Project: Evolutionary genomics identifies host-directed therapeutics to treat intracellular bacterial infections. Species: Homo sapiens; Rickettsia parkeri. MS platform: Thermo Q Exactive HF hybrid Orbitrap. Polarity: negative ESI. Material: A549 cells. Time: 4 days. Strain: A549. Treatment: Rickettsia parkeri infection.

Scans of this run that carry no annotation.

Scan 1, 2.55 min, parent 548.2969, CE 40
480.3108	621
310.6987	106
293.0370	122
283.2639	999
149.8366	99
115.8960	96
79.8781	116

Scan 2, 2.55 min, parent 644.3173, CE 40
480.3064	822
308.7152	191
301.7899	500
283.2637	999
121.1327	173
121.0502	181
93.0676	186
78.9580	294
71.9106	165
61.9873	214
60.9986	184

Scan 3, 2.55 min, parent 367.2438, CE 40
336.7686	393
301.7990	999
142.9820	328
72.0277	335

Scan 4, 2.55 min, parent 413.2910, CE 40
301.8091	247
255.8224	140
244.2156	141
240.1458	128
230.1820	135
140.8612	153
139.8359	139
131.1392	135
88.9827	141
59.0125	999
54.9935	147

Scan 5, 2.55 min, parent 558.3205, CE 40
333.2804	999
301.7904	368
166.9252	240
166.1451	264

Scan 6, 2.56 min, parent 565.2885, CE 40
565.2853	407
480.3106	475
301.7834	304
283.2663	999
275.7662	262
78.9577	240
61.9871	572

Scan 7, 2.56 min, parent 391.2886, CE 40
331.2678	23
301.8160	30
301.7773	50
122.9239	15
59.0125	999

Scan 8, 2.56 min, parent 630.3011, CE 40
480.3118	486
301.7941	231
283.2631	999
196.0392	267
129.0954	182
78.9578	206

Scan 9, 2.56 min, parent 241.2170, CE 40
241.2173	999
154.9466	150
129.0752	110
66.0533	112

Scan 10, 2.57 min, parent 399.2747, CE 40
301.8010	999
235.6985	548
219.7923	575
166.7031	562
104.6964	549
79.4597	577
78.6044	559
74.7260	513
67.1396	538

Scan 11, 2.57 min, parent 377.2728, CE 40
335.8235	967
290.7415	999
148.9545	832
60.8043	877

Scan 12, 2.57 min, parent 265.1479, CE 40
265.1480	999
151.1346	42
96.9590	891
80.0860	47

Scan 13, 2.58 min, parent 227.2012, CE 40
227.2014	999
215.0877	49
197.6095	48
106.6127	47
63.1672	51
60.8198	49
50.6441	46

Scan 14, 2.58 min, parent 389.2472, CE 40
301.8036	629
129.0686	332
63.0841	348
59.0126	999

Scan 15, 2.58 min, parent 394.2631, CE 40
301.8045	203
237.1309	141
61.9871	999
59.0130	205
58.9681	159

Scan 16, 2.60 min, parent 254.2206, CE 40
254.2206	999
127.8197	90
95.8484	79
87.7750	74
71.3678	72
67.5948	85
50.8069	78

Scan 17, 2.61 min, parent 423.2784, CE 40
423.2792	999
315.2076	85
301.7864	131
209.9576	74
186.7966	84
96.9590	761

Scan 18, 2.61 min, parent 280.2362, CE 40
280.2359	999
219.6231	69
214.9681	82
161.9758	76
89.2116	87
74.7953	67
73.6293	79
67.5573	68
60.8013	78

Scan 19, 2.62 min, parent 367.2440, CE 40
301.7955	999
217.0048	475
114.0738	474
97.9273	398
75.1003	418
56.9569	394

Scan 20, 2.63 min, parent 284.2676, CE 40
284.2675	999
103.0442	65
58.6418	65
57.4351	57
51.6017	62
50.5031	54

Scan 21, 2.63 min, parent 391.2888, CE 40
386.1309	15
381.2181	16
331.2698	25
301.8074	31
301.7729	18
267.8873	16
100.0689	14
59.0125	999

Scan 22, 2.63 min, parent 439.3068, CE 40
77.6351	175
73.5981	202
73.0757	179
62.0032	176
59.0125	999
51.4014	152

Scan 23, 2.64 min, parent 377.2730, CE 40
301.7986	966
234.6581	782
168.3086	887
161.9615	999
112.4028	723

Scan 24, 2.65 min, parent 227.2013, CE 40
227.2011	999
197.0785	52
154.8201	46
141.8508	50
77.9058	53

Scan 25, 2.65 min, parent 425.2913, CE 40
301.7803	999
151.2850	746
134.8678	648
75.9969	543
60.3227	560

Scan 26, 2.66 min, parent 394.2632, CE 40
301.8016	404
253.8056	200
127.9401	164
61.9871	999

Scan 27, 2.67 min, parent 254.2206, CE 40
254.2206	999
229.1620	78
153.1973	79
131.8141	79
96.2515	79
81.4759	86
59.8482	80
59.8435	71

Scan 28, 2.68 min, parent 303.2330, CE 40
303.2331	999
259.2421	114

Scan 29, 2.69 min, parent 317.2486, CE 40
317.2479	999
301.7785	269
273.2586	280
196.2089	183
138.8649	165
69.0254	137
59.0126	195

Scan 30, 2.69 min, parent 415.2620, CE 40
301.7992	275
272.9537	152
184.0094	135
158.1493	155
59.0125	999

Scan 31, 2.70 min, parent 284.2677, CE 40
284.2675	999
98.1010	46
90.7491	43
83.9092	41
78.2733	45
50.8016	52

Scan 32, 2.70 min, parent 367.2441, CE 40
301.8115	784
301.7773	999
70.9634	467

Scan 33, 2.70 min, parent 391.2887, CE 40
301.8145	17
301.7787	26
219.1029	15
217.0762	14
216.0825	19
96.1209	14
59.0125	999

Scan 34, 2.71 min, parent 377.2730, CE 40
349.6659	428
301.7876	999
259.8199	465
156.9790	528
137.9857	515

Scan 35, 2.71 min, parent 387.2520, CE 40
387.2552	207
305.2487	999
301.8040	163
277.8969	148
274.8386	150
217.7607	136
59.0128	636

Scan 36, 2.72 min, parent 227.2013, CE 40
227.2011	999
171.8256	54
75.9653	57
65.0378	51

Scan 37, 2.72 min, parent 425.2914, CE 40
371.3111	787
301.7780	999
252.9139	826
60.8992	766
56.9227	847
54.9301	879

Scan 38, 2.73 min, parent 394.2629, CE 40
316.7529	161
301.7953	430
292.0662	176
61.9871	999
59.0125	204

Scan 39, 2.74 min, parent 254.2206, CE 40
254.2206	999
152.6535	84
90.1638	84
87.5521	88
74.8438	79
64.0506	79
59.1020	69
57.1845	90

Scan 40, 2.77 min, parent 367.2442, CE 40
301.7896	999
168.0873	505
67.9837	411

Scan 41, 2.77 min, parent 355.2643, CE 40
355.2650	999
311.2727	210
304.7744	123
301.7845	231
172.0545	113
156.0752	127

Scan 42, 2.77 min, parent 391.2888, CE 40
331.2696	29
301.7872	40
97.6190	13
64.8604	11
59.0126	999
55.8086	11

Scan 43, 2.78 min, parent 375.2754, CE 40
352.6277	347
328.1226	334
301.7817	999
176.3060	304
87.7508	326
66.6888	311
55.1051	316
50.8953	290

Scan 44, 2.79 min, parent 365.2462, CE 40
301.7948	882
283.2662	999
52.0442	516

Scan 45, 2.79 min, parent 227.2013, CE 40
227.2012	999
57.0334	74

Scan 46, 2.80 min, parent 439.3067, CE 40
301.7781	401
210.5007	276
172.2247	305
127.6512	298
120.8090	277
59.0127	999

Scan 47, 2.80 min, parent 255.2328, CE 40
255.2963	12
255.2327	999
255.1521	8

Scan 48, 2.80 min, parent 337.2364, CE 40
337.2361	213
301.7962	138
255.2326	999
135.8620	62
86.8731	58
74.0640	54
73.8955	58
59.0125	175

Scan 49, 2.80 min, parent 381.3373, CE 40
381.3378	999
301.7902	83
284.7712	65

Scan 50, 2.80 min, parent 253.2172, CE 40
253.2171	999
235.2071	15

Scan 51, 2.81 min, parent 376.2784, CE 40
372.0965	260
369.7423	226
301.7926	999
241.0326	267
66.0984	221

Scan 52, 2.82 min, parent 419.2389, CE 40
337.2351	745
306.7524	105
301.7809	137
295.2424	119
265.1196	103
255.2323	999
232.9919	104
141.0155	289
73.9943	106
71.0285	91
59.0125	853
54.9173	115

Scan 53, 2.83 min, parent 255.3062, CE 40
255.2948	9
255.2328	999

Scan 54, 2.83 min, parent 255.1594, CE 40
255.2328	999

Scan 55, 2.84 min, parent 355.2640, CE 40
355.2649	999
328.3672	173
301.7813	360
145.8873	156
116.9272	955
115.9197	295
111.9523	149
102.8562	151
99.9248	452
61.9873	306
55.9705	155

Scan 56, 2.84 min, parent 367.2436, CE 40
301.8095	999
301.7719	965
196.1766	503
180.8100	498
61.0350	456

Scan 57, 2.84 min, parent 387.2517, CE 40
387.2524	215
305.2486	999
305.2083	44
301.7896	49
59.0125	234

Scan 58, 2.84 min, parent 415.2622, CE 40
339.1890	204
319.1514	185
260.8453	240
112.9583	182
59.0125	999
54.0613	208

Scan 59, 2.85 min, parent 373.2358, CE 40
373.2361	344
333.6529	45
324.0914	42
305.2861	67
305.2487	999
301.8021	81
261.2558	42
216.1971	49
79.0249	41
59.0128	71

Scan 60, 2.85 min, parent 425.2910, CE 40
301.8008	999
159.6859	277
132.7123	230
129.3882	264
96.9593	542
67.5583	268
54.5754	274
52.7807	258

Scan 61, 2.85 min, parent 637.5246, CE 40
327.9968	37
305.2486	999
301.7792	45
255.2343	72
173.8388	38
89.9549	41
59.0605	35
59.0127	46
58.0175	34

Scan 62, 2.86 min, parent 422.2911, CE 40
353.6806	410
301.7920	999
146.0416	392
140.1313	394
101.1083	396
94.0590	471
70.0720	376
61.9872	527

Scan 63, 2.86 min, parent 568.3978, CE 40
494.3608	999
476.6811	49
405.2809	105
301.7971	83
235.8015	54
168.0424	142
157.1940	44
139.0707	45
78.9579	728
59.0128	215
54.9496	44

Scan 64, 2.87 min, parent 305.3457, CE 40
301.8026	118
287.2370	283
283.1526	89
261.2587	250
83.0487	95
59.0125	999

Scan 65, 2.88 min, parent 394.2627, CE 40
301.7889	419
172.9569	111
75.8952	94
61.9871	999
59.0128	148

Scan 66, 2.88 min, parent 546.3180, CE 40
464.3142	999
301.8104	88
301.7773	113
267.2686	176
196.0376	231
140.0108	223
80.8865	47
78.9579	815

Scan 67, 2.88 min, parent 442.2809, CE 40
379.5297	410
223.3508	366
168.8377	372
135.7941	325
95.8457	419
61.9874	999

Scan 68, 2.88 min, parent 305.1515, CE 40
301.7997	387
289.6800	160
287.2371	219
261.2583	474
99.1331	151
95.0913	133
83.0490	171
80.0528	121
59.0125	999
50.0763	121

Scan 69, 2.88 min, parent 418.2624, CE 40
414.0006	541
403.4479	538
301.7851	999
191.8513	549
146.9894	473
143.0849	485
61.0523	538

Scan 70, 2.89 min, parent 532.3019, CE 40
464.3127	999
397.2376	103
357.4203	99
301.7852	146
267.2697	232
196.0377	253
141.9426	118
140.0112	290
78.9578	606
78.9536	105
50.9740	84

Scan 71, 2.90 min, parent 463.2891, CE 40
463.2918	459
301.8004	114
261.2422	62
96.9589	999
69.0400	60
59.0126	313

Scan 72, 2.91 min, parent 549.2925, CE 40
549.2938	453
464.3159	801
301.7982	999
246.0325	251
234.8197	243
226.8870	261
86.9129	242
78.9579	666
61.9874	470

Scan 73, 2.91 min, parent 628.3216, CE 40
464.3131	999
311.2827	216
301.8032	663
130.9075	193
78.9581	484
61.0207	236

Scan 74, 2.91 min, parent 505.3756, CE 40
301.7918	282
298.3713	277
106.9133	220
59.0125	999
